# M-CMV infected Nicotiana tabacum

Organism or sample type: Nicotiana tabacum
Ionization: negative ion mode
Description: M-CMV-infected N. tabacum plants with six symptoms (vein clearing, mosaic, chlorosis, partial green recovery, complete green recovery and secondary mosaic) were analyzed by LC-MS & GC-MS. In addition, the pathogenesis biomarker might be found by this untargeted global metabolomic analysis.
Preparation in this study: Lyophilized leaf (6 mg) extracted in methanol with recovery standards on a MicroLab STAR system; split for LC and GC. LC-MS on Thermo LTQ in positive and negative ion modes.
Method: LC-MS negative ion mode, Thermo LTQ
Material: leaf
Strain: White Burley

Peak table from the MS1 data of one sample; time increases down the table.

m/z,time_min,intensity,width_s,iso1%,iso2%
518.6,3.30,9.2e2,7,-,-
569.3,3.30,8.1e2,3,-,-
390.4,3.30,7.9e2,3,-,-
282.2,3.30,7.4e2,3,-,-
254.4,3.31,3.1e3,13,-,-
291.1,3.31,2.2e3,2,-,-
418.4,3.31,1.3e3,2,-,-
425.2,3.31,1.0e3,5,-,-
502.1,3.31,1.0e3,3,-,-
351.3,3.31,7.9e2,2,-,-
582.8,3.31,7.7e2,4,-,-
417.3,3.32,2.7e3,2,-,-
479.3,3.32,1.3e3,3,-,-
279.2,3.32,1.2e3,5,-,-
317.1,3.32,1.1e3,2,-,-
285.2,3.32,1.1e3,5,-,-
416.4,3.32,9.3e2,6,-,-
559.4,3.32,8.9e2,5,-,-
428.5,3.32,8.4e2,4,-,-
437.3,3.32,8.4e2,3,-,-
319.5,3.32,7.7e2,2,-,-
493.3,3.32,7.5e2,3,-,-
837.4,3.33,4.0e3,2,43,-
429.2,3.33,3.1e3,2,-,-
681.2,3.33,9.6e2,4,-,-
465.1,3.33,7.9e2,9,-,-
470.3,3.33,7.6e2,5,-,-
803.0,3.34,6.6e3,2,48,23
323.2,3.34,1.7e3,2,-,-
421.2,3.34,1.6e3,2,29,-
330.3,3.34,1.5e3,3,-,-
271.2,3.34,1.2e3,3,-,-
203.0,3.34,1.1e3,5,-,-
481.2,3.35,2.5e3,3,-,-
415.3,3.35,2.5e3,2,-,-
334.3,3.35,1.1e3,4,-,-
598.1,3.35,9.2e2,4,-,-
476.3,3.35,7.7e2,2,-,-
258.5,3.35,7.3e2,7,-,-
215.0,3.36,1.7e3,3,-,-
